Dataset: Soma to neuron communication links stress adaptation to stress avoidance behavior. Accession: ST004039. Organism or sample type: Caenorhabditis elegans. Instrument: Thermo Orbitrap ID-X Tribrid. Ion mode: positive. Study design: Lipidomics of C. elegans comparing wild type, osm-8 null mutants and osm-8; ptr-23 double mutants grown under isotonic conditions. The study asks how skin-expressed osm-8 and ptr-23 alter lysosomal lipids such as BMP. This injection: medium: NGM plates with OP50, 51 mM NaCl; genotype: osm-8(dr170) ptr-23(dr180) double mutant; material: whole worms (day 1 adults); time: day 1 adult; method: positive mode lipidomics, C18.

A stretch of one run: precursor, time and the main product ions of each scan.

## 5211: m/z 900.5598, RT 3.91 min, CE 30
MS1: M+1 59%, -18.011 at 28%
900.554|3 717.466|5 185.077|3 184.073|100

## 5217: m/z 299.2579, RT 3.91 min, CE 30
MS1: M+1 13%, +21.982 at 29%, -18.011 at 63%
299.260|100 119.985|89 68.644|87

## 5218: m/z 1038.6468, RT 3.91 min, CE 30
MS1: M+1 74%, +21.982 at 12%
1038.658|100 1023.431|21 623.424|24 520.472|21 477.204|21 373.866|21 285.182|33 258.171|87
218.770|21 216.124|61 212.949|22 184.074|53 166.159|38

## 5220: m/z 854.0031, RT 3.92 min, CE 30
216.123|12 202.107|4 185.077|7 184.073|100 123.116|5

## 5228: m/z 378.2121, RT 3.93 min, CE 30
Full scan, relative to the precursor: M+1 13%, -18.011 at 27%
184.074|42 163.962|34 113.967|32 113.060|58 99.044|66 97.065|100 57.034|45

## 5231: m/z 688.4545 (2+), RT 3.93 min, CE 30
688.448|13 185.077|5 184.073|100

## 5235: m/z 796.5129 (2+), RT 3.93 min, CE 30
796.513|4 298.202|3 284.682|3 246.133|6 216.124|7 202.107|3 185.076|7 184.073|100

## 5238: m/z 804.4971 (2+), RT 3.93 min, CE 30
1310.771|7 1026.619|6 804.497|34 697.441|5 696.940|9 555.848|6 555.346|9 413.758|4
298.201|10 216.123|34 202.108|8 185.077|5 184.073|100 166.159|6

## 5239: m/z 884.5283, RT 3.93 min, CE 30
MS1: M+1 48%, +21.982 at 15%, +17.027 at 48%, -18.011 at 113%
184.073|100

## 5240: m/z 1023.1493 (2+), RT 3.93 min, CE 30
1862.132|12 1579.962|16 1023.153|100 973.606|11 873.046|16 872.555|18 831.517|13 730.968|14
385.273|15 285.180|23 202.107|16 184.169|58 184.074|19 166.159|19

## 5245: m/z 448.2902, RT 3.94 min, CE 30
113.060|28 91.229|24 88.112|100

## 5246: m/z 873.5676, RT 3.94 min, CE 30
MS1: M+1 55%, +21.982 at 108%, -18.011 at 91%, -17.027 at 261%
185.076|8 184.073|100

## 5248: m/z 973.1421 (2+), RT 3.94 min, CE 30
1763.086|8 1762.088|11 1478.942|8 1195.748|8 973.142|100 923.104|9 823.046|8 822.553|13
781.494|8 639.915|8 385.272|9 202.108|8 184.170|35 184.073|12

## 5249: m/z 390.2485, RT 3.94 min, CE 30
313.376|28 184.074|100 169.085|42 149.023|58 113.059|25 88.112|48

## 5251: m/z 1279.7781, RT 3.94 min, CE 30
1279.780|100 686.536|41 472.418|43 426.099|41 216.123|69

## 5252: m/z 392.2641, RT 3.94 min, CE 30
150.028|60 149.023|100 99.044|47 97.065|53 88.112|75

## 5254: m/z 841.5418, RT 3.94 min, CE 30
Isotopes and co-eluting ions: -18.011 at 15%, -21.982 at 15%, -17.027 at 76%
185.077|8 184.073|100

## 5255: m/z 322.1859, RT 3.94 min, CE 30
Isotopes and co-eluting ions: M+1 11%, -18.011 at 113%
238.548|82 80.718|100 73.993|87 59.328|87

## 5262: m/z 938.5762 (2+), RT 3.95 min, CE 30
1579.967|9 1578.948|10 938.576|100 832.015|8 689.932|10 367.259|8 360.165|10 298.201|12
285.182|21 216.123|41 202.108|15 184.169|29 184.073|43 166.160|15

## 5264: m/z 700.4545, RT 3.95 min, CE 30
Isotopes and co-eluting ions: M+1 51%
700.449|4 184.073|100

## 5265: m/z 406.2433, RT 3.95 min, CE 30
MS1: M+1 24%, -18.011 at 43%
157.929|85 130.097|91 109.034|98 88.112|98 70.041|100

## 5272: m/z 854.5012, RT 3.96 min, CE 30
298.201|4 285.181|4 216.123|14 202.107|5 185.077|4 184.073|100 123.117|9

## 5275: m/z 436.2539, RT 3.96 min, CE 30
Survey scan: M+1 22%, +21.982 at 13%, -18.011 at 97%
325.116|100 287.821|93 248.738|90

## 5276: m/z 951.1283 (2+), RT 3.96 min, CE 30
1719.063|11 1718.102|10 1434.916|10 951.128|100 800.535|8 759.494|7 668.446|8 658.945|7
385.270|17 302.196|7 202.106|8 184.169|7 184.073|23 166.159|7

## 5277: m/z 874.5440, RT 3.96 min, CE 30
691.452|6 185.076|4 184.073|100

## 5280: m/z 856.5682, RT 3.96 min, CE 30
673.440|3 185.077|4 184.073|100

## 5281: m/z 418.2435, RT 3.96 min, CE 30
232.146|88 217.244|100 91.958|85 82.873|84 61.947|93

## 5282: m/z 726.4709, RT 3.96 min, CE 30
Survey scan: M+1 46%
726.467|4 184.073|100 86.096|3

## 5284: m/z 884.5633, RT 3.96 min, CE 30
184.073|100

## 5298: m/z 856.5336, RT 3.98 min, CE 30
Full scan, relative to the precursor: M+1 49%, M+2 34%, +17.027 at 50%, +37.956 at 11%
185.077|3 184.073|100

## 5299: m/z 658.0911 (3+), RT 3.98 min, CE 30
658.091|100 586.715|16 519.349|15 485.283|19 454.304|19 341.243|15 325.723|13 312.714|51
285.185|13 284.185|13 216.123|46 202.107|39 184.073|18 166.159|13

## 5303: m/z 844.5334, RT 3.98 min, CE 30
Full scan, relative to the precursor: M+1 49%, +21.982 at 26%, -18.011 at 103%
185.077|4 184.073|100

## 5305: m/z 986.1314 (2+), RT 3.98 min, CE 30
1675.044|15 986.132|100 858.048|20 706.500|14 624.424|15 581.379|16 423.322|23 341.244|21
298.201|33 285.182|23 284.185|15 216.123|40 202.107|29 166.159|41

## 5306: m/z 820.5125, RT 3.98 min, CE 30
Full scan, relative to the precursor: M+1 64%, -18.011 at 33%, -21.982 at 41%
185.077|3 184.073|100 86.097|4

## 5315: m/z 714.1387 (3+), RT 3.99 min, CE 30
714.140|18 202.108|4 185.077|6 184.169|3 184.073|100

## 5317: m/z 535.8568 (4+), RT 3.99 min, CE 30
535.854|100 517.860|37 517.354|58 485.290|31 465.291|29 464.960|30 413.760|32 334.728|38
312.714|39 285.185|35 284.685|31 216.123|40 202.108|64 184.073|71

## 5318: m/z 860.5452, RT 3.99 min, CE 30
677.452|4 185.076|5 184.073|100

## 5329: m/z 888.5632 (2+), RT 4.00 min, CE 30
888.568|19 216.123|5 185.076|5 184.170|5 184.073|100

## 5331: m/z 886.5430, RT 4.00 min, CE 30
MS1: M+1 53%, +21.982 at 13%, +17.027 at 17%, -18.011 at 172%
185.077|4 184.073|100

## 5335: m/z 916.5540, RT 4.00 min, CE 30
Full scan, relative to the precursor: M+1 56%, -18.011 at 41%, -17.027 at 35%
185.077|3 184.073|100

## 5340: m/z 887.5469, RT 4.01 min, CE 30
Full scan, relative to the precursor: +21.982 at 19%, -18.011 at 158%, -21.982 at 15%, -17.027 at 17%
185.077|9 184.073|100

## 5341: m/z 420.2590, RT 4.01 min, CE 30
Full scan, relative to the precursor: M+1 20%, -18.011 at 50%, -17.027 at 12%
268.622|51 268.580|49 228.986|45 184.073|100 99.044|57 91.675|44 69.329|46 57.760|51

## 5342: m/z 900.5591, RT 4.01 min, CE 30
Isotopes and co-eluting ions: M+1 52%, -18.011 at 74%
864.548|4 717.471|5 185.077|3 184.073|100

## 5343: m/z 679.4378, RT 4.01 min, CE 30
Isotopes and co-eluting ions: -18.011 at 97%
659.041|4 185.076|7 184.073|100 102.090|3 82.013|4

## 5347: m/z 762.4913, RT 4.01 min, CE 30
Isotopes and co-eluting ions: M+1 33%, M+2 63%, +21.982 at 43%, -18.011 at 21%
184.073|100

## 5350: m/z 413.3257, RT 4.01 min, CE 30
413.323|100 400.047|36 184.072|47 137.045|37 57.034|50

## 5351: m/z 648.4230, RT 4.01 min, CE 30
184.073|100 184.052|4 123.117|3

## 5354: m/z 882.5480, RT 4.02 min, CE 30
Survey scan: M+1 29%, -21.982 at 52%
882.554|4 699.461|7 184.073|100 104.107|3

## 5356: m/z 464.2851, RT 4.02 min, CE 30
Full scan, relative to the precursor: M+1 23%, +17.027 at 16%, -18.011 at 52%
265.771|86 152.958|100 142.123|84 109.101|87 97.065|83 75.079|90

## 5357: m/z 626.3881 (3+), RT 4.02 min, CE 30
626.383|50 485.376|21 485.289|21 285.180|16 284.683|26 202.107|21 184.073|100

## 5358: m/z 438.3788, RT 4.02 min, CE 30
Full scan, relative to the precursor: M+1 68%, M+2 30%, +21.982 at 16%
259.130|25 239.150|99 177.111|27 133.086|95 99.044|30 91.943|30 89.060|100

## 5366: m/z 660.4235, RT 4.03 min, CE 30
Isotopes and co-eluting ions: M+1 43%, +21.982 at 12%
660.422|3 184.073|100 86.097|3

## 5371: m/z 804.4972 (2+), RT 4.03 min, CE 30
1309.787|4 1026.618|3 804.505|17 621.408|3 298.201|7 285.182|5 284.684|3 216.123|15
185.077|4 184.073|100 166.159|4

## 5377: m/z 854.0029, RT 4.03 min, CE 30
185.077|6 184.073|100

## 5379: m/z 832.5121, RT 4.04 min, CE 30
744.444|4 185.077|3 184.073|100

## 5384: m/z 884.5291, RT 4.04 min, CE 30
185.077|3 184.073|100

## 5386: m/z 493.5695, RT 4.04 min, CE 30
468.170|48 353.306|97 218.946|47 202.107|74 137.095|50 123.117|69 59.060|100

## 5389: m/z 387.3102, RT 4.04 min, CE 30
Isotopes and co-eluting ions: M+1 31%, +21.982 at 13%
88.112|100 69.099|53 59.060|62 57.033|55

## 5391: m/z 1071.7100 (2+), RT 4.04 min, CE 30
1071.701|62 1035.710|66 1034.706|35 1033.705|100 920.610|8 778.786|7 424.064|9 341.247|7
285.181|9 202.106|13 185.173|7 184.169|27 184.074|11 166.160|25

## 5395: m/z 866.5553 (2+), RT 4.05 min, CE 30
1548.943|12 1434.916|11 866.556|100 759.992|10 759.499|12 617.906|9 485.284|11 385.269|11
298.201|10 285.180|9 216.123|39 202.107|13 184.073|51 166.159|11

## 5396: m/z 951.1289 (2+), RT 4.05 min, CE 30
1719.081|15 1718.104|12 1434.908|12 952.632|15 951.129|100 801.035|18 800.535|16 759.993|13
759.495|15 385.269|22 285.181|11 202.107|14 184.169|36 166.159|13

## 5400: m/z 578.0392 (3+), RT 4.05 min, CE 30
774.972|26 717.956|21 585.377|23 578.040|100 506.998|22 506.663|30 485.287|31 391.743|20
334.728|46 285.184|19 284.682|18 284.184|23 216.123|65 202.107|48

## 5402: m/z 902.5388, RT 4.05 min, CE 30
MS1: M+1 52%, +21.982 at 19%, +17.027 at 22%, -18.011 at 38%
184.073|100

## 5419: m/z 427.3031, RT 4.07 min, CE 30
184.072|100 102.373|91 95.901|69 62.500|86 59.061|78 55.463|80

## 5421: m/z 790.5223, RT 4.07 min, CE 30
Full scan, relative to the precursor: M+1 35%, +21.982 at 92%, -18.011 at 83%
185.077|5 184.073|100 86.096|3

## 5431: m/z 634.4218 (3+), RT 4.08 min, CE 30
868.550|23 860.048|15 859.547|17 634.419|96 534.359|14 485.284|13 476.819|18 476.317|29
375.766|22 334.728|20 284.185|13 202.107|23 184.169|15 184.073|100

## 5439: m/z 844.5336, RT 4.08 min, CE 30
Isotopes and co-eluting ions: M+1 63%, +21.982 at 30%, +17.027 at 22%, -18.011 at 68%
185.077|4 184.073|100

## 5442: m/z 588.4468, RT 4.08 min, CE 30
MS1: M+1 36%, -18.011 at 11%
499.795|5 410.935|4 166.039|4 88.112|100

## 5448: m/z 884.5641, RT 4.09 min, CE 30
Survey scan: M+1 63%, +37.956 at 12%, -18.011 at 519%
884.564|4 184.073|100

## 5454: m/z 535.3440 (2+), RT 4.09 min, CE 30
869.562|15 868.553|32 517.858|50 517.357|100 376.266|7 367.262|10 366.762|12 325.723|7
284.187|9 202.108|8 184.170|11 166.159|14 123.117|13 120.057|29

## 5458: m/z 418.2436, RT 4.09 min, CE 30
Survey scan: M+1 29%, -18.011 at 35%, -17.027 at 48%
218.016|17 94.915|19 88.112|100

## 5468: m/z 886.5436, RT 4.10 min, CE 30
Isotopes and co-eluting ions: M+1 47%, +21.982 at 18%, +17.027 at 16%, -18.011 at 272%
185.076|3 184.073|100

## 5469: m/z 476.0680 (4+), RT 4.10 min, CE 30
585.375|50 576.874|29 576.372|43 506.674|24 485.287|26 476.069|100 433.268|31 412.609|47
335.233|32 334.730|87 285.181|29 284.684|33 202.108|69 184.133|24

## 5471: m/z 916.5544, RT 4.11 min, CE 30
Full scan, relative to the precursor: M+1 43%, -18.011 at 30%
916.564|3 202.108|4 184.073|100 123.117|3

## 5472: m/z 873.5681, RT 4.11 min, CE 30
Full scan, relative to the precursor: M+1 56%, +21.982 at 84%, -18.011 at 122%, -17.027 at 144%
691.452|4 185.076|9 184.073|100

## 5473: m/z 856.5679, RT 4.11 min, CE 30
185.076|4 184.073|100

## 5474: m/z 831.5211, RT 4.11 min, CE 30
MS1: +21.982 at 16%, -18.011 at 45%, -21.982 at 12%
185.076|9 184.073|100

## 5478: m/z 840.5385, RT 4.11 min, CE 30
840.527|3 184.073|100

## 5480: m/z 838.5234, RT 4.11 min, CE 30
185.077|3 184.073|100

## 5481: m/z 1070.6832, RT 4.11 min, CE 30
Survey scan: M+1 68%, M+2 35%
1035.715|5 1034.990|3 1034.708|100 1033.697|20 952.626|4 385.269|3 367.258|3 285.183|4
184.169|21 167.163|3 166.159|24 123.117|4 114.969|6

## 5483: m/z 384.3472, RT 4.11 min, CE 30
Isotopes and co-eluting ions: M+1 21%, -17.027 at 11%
384.346|100 284.258|60 244.226|24 239.822|9 227.201|27 184.074|20 123.115|11 88.112|20

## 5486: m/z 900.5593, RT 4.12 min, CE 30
865.558|6 864.556|41 717.473|3 367.258|10 298.202|5 216.123|9 185.077|4 184.073|100
166.159|18 123.117|4 120.057|6

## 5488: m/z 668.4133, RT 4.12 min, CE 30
668.419|21 401.925|19 202.108|42 184.073|100 177.196|17 169.949|18 123.117|23

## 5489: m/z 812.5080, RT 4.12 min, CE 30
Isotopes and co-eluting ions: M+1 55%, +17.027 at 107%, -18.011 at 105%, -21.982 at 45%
812.515|4 185.076|4 184.073|100 86.096|4

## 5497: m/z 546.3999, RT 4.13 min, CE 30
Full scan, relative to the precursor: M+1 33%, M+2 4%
272.808|58 251.308|73 184.072|73 159.065|100 128.962|54 71.036|57

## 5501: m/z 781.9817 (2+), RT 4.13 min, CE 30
1265.754|15 982.584|13 781.982|68 699.405|12 675.422|13 674.919|15 533.333|15 499.302|12
391.743|14 298.201|23 285.181|15 216.123|72 202.107|18 184.073|100

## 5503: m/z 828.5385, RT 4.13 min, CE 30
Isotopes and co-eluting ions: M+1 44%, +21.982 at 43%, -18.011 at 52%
185.076|3 184.073|100

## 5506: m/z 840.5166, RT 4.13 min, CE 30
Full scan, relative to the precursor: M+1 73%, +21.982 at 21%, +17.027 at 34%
184.073|100

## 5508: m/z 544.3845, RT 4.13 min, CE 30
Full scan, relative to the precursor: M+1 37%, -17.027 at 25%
485.301|49 154.850|49 134.939|58 88.112|100

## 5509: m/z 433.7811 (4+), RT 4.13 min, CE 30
673.547|30 433.782|70 408.762|29 380.251|42 255.439|27 216.124|55 202.108|100 193.139|28
188.812|26

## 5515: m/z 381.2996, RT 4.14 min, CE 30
381.302|100 265.252|41 143.095|29 135.117|33 123.117|67 121.101|38 116.128|27 109.101|48
97.101|61 97.065|36 95.085|74 83.085|63 69.070|43 67.054|31
